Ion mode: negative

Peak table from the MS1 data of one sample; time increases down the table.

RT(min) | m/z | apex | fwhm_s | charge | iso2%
10.71 | 405.268 | 2.2e1 | 10 | - | -
10.71 | 207.834 | 1.6e1 | 8 | - | -
10.71 | 153.873 | 1.1e1 | 6 | - | -
10.71 | 118.990 | 1.0e1 | 7 | - | -
10.71 | 101.926 | 6.1e0 | 4 | - | -
10.71 | 143.865 | 1.0e1 | 12 | - | -
10.72 | 160.837 | 2.2e1 | 3 | - | -
10.72 | 183.008 | 1.3e1 | 3 | - | -
10.73 | 173.870 | 1.3e1 | 8 | - | -
10.73 | 112.985 | 1.0e1 | 8 | - | -
10.74 | 190.918 | 4.1e0 | 4 | - | -
10.75 | 895.398 | 5.1e0 | 5 | - | -
10.75 | 249.146 | 5.1e0 | 7 | - | -
10.75 | 113.929 | 5.1e0 | 4 | - | -
10.76 | 162.842 | 3.7e1 | 6 | - | -
10.76 | 174.874 | 7.1e0 | 4 | - | -
10.78 | 151.872 | 8.1e0 | 3 | - | -
10.79 | 208.821 | 4.1e0 | 7 | - | -
10.81 | 117.926 | 2.2e1 | 8 | - | -
10.81 | 114.930 | 1.4e1 | 7 | - | -
10.81 | 205.839 | 1.2e1 | 4 | - | -
10.81 | 418.969 | 9.1e0 | 3 | - | -
10.83 | 405.260 | 1.6e1 | 3 | - | -
10.83 | 187.850 | 1.0e1 | 6 | - | -
10.84 | 135.903 | 8.5e0 | 6 | - | -
10.84 | 143.994 | 4.1e0 | 4 | - | -
10.84 | 113.925 | 4.1e0 | 5 | - | -
10.86 | 125.933 | 8.4e0 | 4 | - | -
10.87 | 135.896 | 9.2e0 | 6 | - | -
10.87 | 178.975 | 1.4e1 | 8 | - | -
10.87 | 172.868 | 8.5e0 | 7 | - | -
10.88 | 197.804 | 3.5e1 | 4 | - | -
10.88 | 195.807 | 2.4e1 | 7 | - | -
10.88 | 207.833 | 1.3e1 | 3 | - | -
10.88 | 118.925 | 1.0e1 | 8 | - | -
10.89 | 265.142 | 1.9e1 | 13 | - | -
10.91 | 485.282 | 1.2e1 | 5 | - | -
10.91 | 145.933 | 9.1e0 | 7 | - | -
10.92 | 127.867 | 2.3e1 | 17 | - | -
10.92 | 208.830 | 5.4e0 | 6 | - | -
10.93 | 162.838 | 3.7e1 | 9 | - | -
10.93 | 160.841 | 3.2e1 | 27 | - | -
10.93 | 117.925 | 2.3e1 | 6 | - | -
10.93 | 103.918 | 1.3e1 | 5 | - | -
10.93 | 159.868 | 1.2e1 | 4 | - | -
10.93 | 101.940 | 8.1e0 | 5 | - | -
10.94 | 206.977 | 1.7e1 | 6 | - | -
10.94 | 118.989 | 8.9e0 | 3 | - | -
10.95 | 125.926 | 1.4e1 | 8 | - | -
10.95 | 112.980 | 6.1e0 | 4 | - | -
10.96 | 134.984 | 1.2e1 | 4 | - | -
10.96 | 144.921 | 7.1e0 | 4 | - | -
10.96 | 379.213 | 6.1e0 | 7 | - | -
10.98 | 100.930 | 2.5e1 | 6 | - | -
10.98 | 265.150 | 1.6e1 | 7 | - | -
10.98 | 141.865 | 1.3e1 | 5 | - | -
10.98 | 176.843 | 6.5e0 | 6 | - | -
10.99 | 117.923 | 2.7e1 | 3 | - | -
10.99 | 170.831 | 2.2e1 | 4 | - | -
10.99 | 437.936 | 1.2e1 | 4 | - | -
10.99 | 309.168 | 4.1e0 | 4 | - | -
11.00 | 430.030 | 4.1e0 | 4 | - | -
11.02 | 339.204 | 1.3e1 | 3 | - | -
11.02 | 205.834 | 1.2e1 | 5 | - | -
11.02 | 103.922 | 7.3e0 | 4 | - | -
11.02 | 311.172 | 6.1e0 | 4 | - | -
11.03 | 172.832 | 1.9e1 | 6 | - | -
11.03 | 176.833 | 1.2e1 | 5 | - | -
11.03 | 155.866 | 6.5e0 | 5 | - | -
11.04 | 195.810 | 3.3e1 | 10 | - | -
11.04 | 197.804 | 3.4e1 | 6 | - | -
11.04 | 118.994 | 1.1e1 | 3 | - | -
11.04 | 101.932 | 8.1e0 | 5 | - | -
11.05 | 405.266 | 2.6e1 | 9 | - | -
11.05 | 209.828 | 5.1e0 | 4 | - | -
11.06 | 164.833 | 7.1e0 | 2 | - | -
11.07 | 103.920 | 1.5e1 | 8 | - | -
11.08 | 102.944 | 1.8e1 | 7 | - | -
11.09 | 439.929 | 1.0e1 | 9 | - | -
11.09 | 379.206 | 5.1e0 | 6 | - | -
11.09 | 447.973 | 1.2e1 | 3 | - | -
11.11 | 152.901 | 9.0e0 | 2 | - | -
11.12 | 125.927 | 1.6e1 | 7 | - | -
11.13 | 145.931 | 7.1e0 | 5 | - | -
11.14 | 173.868 | 1.2e1 | 5 | - | -
11.14 | 112.987 | 8.1e0 | 5 | - | -
11.14 | 219.846 | 5.1e0 | 4 | - | -
11.15 | 172.827 | 2.2e1 | 7 | - | -
11.15 | 117.928 | 2.2e1 | 4 | - | -
11.15 | 405.270 | 2.0e1 | 3 | - | -
11.15 | 170.834 | 2.2e1 | 5 | - | -
11.16 | 141.867 | 1.2e1 | 5 | - | -
11.17 | 136.893 | 7.7e0 | 3 | - | -
11.18 | 102.945 | 2.2e1 | 4 | - | -
11.18 | 156.877 | 5.1e0 | 5 | - | -
11.19 | 199.807 | 2.0e1 | 7 | - | -
11.19 | 143.862 | 1.0e1 | 6 | - | -
11.21 | 160.838 | 2.9e1 | 2 | - | -
11.21 | 199.802 | 2.6e1 | 4 | - | -
11.22 | 141.862 | 1.3e1 | 7 | - | -
